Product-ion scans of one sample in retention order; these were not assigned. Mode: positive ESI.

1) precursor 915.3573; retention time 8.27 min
strong (>30%): 915.3571
medium (5-30%): 212.0444 453.2251 454.2308 533.2130 561.2101 637.2428 655.2579 714.3383 715.3417

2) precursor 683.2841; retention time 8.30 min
strong (>30%): 301.1411 329.1364 683.2814
medium (5-30%): 302.1453 330.1398 377.1352 414.2001 481.2607 482.2633 483.2632

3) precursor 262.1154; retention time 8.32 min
strong (>30%): 131.0490 189.0544
medium (5-30%): 103.0539 132.0520 159.0434 161.0600 190.0569
weak (<5%): 105.0450

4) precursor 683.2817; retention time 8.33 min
strong (>30%): 301.1408 329.1364 482.2640 683.2822
medium (5-30%): 302.1449 330.1391 377.1361 414.2007 481.2571 483.2691

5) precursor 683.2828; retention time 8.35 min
strong (>30%): 301.1416 329.1368 683.2827
medium (5-30%): 251.2019 302.1444 330.1412 377.1372 481.2559 482.2644 483.2679

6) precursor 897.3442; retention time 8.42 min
strong (>30%): 241.0480 267.0994 541.1859 696.3263 897.3464
medium (5-30%): 203.0333 243.1017 261.1123 353.1365 697.3289

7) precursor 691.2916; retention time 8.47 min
strong (>30%): 184.0140 335.1254 489.2613 490.2668 691.2866
medium (5-30%): 185.0199 327.2300 336.1276 337.1428 529.2565

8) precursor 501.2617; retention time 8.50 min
strong (>30%): 283.0942 501.2624
medium (5-30%): 284.0981 499.3759
weak (<5%): 287.0804

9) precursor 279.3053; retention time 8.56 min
strong (>30%): 131.0496 189.0546
medium (5-30%): 103.0546 132.0502 190.0568 219.1740 243.1034
weak (<5%): 97.1009 161.0578 173.0591

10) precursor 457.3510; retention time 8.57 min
strong (>30%): 457.3514
medium (5-30%): 455.2408 455.3528
weak (<5%): 241.1568 421.3447 437.3379

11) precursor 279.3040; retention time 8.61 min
strong (>30%): 131.0488 189.0539
medium (5-30%): 159.0429 161.0622 190.0578
weak (<5%): 173.0581 243.0988

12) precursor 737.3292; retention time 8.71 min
strong (>30%): 538.1596 539.1657 737.3289
medium (5-30%): 240.0016 337.1443 377.1340 423.1805 540.1703
weak (<5%): 184.0721 424.1816

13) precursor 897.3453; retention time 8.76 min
strong (>30%): 515.2044 543.1988 696.3264 897.3451
medium (5-30%): 261.1126 516.2097 544.2036 628.2631 695.3176 697.3282

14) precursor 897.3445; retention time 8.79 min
strong (>30%): 515.2043 543.1985 696.3276 897.3437
medium (5-30%): 283.0951 516.2088 544.2014 628.2629 695.3190 697.3287

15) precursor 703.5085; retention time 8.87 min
strong (>30%): 703.5121
weak (<5%): 203.0328 261.1102 306.2815 315.1294 603.5298 604.5360 700.3547 701.4951

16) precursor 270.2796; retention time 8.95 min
strong (>30%): 270.2791
medium (5-30%): 257.0668

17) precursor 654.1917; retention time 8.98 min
strong (>30%): 594.1697 595.1688 596.1705
medium (5-30%): 494.1512 520.1322 597.1717 654.1859
weak (<5%): 495.1635 496.1505 522.1392

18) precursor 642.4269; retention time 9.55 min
strong (>30%): 642.4252
medium (5-30%): 133.0875 177.1137 519.4047
weak (<5%): 89.0607 144.0741 166.0893 232.1309

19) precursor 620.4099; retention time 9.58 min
strong (>30%): 477.9900 540.0064 558.0155
medium (5-30%): 331.9539 393.9709 415.9718 455.9878 475.9937 541.0090 620.4116

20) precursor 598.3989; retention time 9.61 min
strong (>30%): 598.3971
medium (5-30%): 283.0903 337.1050
weak (<5%): 284.0926 338.1146 569.3170

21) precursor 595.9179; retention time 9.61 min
strong (>30%): 133.0845 166.0887 184.0770 283.0975 337.1055 594.3623

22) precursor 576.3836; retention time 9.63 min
strong (>30%): 576.3856
medium (5-30%): 315.1187
weak (<5%): 133.0860 166.0896 177.1130 283.0943 504.3419

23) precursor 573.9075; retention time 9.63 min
strong (>30%): 133.0821 315.1233 504.3499 572.3445

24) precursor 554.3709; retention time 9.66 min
strong (>30%): 554.3720
medium (5-30%): 551.6345
weak (<5%): 89.0601 283.0914 377.2098 552.6418

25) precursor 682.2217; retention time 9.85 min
strong (>30%): 520.1307 622.1995 623.2048 624.1981
medium (5-30%): 494.1520 521.1362 522.1354 523.1375 625.2045 682.2157

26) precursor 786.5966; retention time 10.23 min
strong (>30%): 184.0734 786.5859
medium (5-30%): 185.0767 526.3320

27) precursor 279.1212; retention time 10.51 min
strong (>30%): 131.0486 189.0545
medium (5-30%): 121.1037 132.0495 159.0458 190.0570 201.0582 243.1052

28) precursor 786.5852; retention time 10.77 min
strong (>30%): 184.0732 786.5829
medium (5-30%): 185.0781 526.3313 527.3372
weak (<5%): 268.0955

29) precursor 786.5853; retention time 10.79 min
strong (>30%): 184.0734 786.5841
medium (5-30%): 526.3324 527.3376
weak (<5%): 185.0779 268.0980

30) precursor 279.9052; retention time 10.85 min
strong (>30%): 131.0504 189.0551
medium (5-30%): 103.0533 132.0549 159.0462 190.0564 243.1016
weak (<5%): 201.0602 226.9014

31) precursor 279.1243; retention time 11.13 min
strong (>30%): 131.0481 189.0555
medium (5-30%): 103.0543 159.0418 190.0562 243.1052
weak (<5%): 219.1786

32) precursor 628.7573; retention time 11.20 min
strong (>30%): 628.7602
medium (5-30%): 447.2944
weak (<5%): 190.9047 283.0955 315.1157 389.2580 409.2682 467.3068 563.3799 625.3947

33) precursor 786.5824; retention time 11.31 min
strong (>30%): 786.5813
medium (5-30%): 184.0726 268.0977 526.3300 527.3364
weak (<5%): 270.1146 322.1453 390.2094 528.3441 582.3917

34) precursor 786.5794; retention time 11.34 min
strong (>30%): 786.5817
medium (5-30%): 184.0733 526.3335 527.3349
weak (<5%): 268.0940 270.1101 322.1437 390.2108 458.2688 528.3419

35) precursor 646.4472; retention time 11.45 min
strong (>30%): 283.0923 380.2430 389.2486 409.7756 438.2941 447.2938 505.3342 563.3819 621.4188 632.0943

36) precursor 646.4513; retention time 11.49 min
strong (>30%): 87.0458 283.0984 380.2454 389.2536 447.2968 467.3079 467.8140 505.3424 621.4132 632.0881

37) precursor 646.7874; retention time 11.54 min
strong (>30%): 283.0940 409.2582 438.2956 448.3004 632.7504

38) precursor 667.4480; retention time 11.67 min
strong (>30%): 667.4477
medium (5-30%): 365.1051 447.2886 467.3097 496.3336 591.3694 621.4171
weak (<5%): 90.9769 423.2635 496.8334

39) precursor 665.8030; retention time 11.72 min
strong (>30%): 283.0925 394.7474 409.2707 438.2968 447.2965 467.3080 481.3044 505.3272 533.3298 545.3674

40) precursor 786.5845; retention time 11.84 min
strong (>30%): 786.5817
medium (5-30%): 526.3323 527.3351
weak (<5%): 124.0862 184.0730 268.0993 270.1130 322.1428 390.2084 528.3455

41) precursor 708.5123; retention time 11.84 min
strong (>30%): 495.2668 551.3295 552.3329 607.3934 608.3953 663.4521 664.4570
medium (5-30%): 203.0535 496.2702 665.4581

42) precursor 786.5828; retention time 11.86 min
strong (>30%): 786.5829
medium (5-30%): 526.3320 527.3347
weak (<5%): 184.0707 268.0972 270.1158 322.1432 390.2112 528.3419 582.4034

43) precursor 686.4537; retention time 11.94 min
strong (>30%): 686.4484
medium (5-30%): 417.2426 452.7818 475.2850 591.3741 670.7706
weak (<5%): 81.0322 158.9649 283.0938 452.2779

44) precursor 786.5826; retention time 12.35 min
strong (>30%): 786.5814
medium (5-30%): 268.0972 526.3317 527.3345
weak (<5%): 184.0737 270.1120 322.1440 390.2073 528.3408 582.3948

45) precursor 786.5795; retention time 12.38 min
strong (>30%): 786.5807
medium (5-30%): 268.0973 526.3314 527.3357
weak (<5%): 184.0749 322.1463 336.1555 390.2061 391.2107 528.3422

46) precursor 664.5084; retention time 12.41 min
strong (>30%): 664.5125
medium (5-30%): 404.2604 405.2597
weak (<5%): 283.1002

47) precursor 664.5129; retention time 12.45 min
strong (>30%): 664.5109
medium (5-30%): 404.2609 405.2680
weak (<5%): 365.1004 406.2617 444.2917

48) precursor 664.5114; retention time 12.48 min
strong (>30%): 664.5117
medium (5-30%): 404.2602 405.2617
weak (<5%): 444.2966

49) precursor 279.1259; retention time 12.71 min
strong (>30%): 131.0486 189.0551
medium (5-30%): 132.0494 159.0412 190.0586 243.1020
weak (<5%): 177.0536

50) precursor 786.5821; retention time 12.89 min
strong (>30%): 786.5829
medium (5-30%): 526.3302 527.3346
weak (<5%): 268.0971 322.1460 334.1461 402.2109 528.3357 582.3950 594.3951

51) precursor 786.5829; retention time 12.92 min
strong (>30%): 786.5805
medium (5-30%): 526.3328 527.3354
weak (<5%): 268.0951 322.1444 390.2112 402.2076 528.3402 582.3915 650.4601

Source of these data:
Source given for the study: food metagenome
MS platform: maXis
Study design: Global FoodOmics survey of fruit and vegetable metabolomes from many different foods, extracted with ethanol and profiled by untargeted LC-MS/MS. Each food item is a separate sample, with blanks and a standard mix as controls.
Sample: method: dilution 1x; extract: ethanol
Data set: GFOP - Food - Plate16 fruit/veg
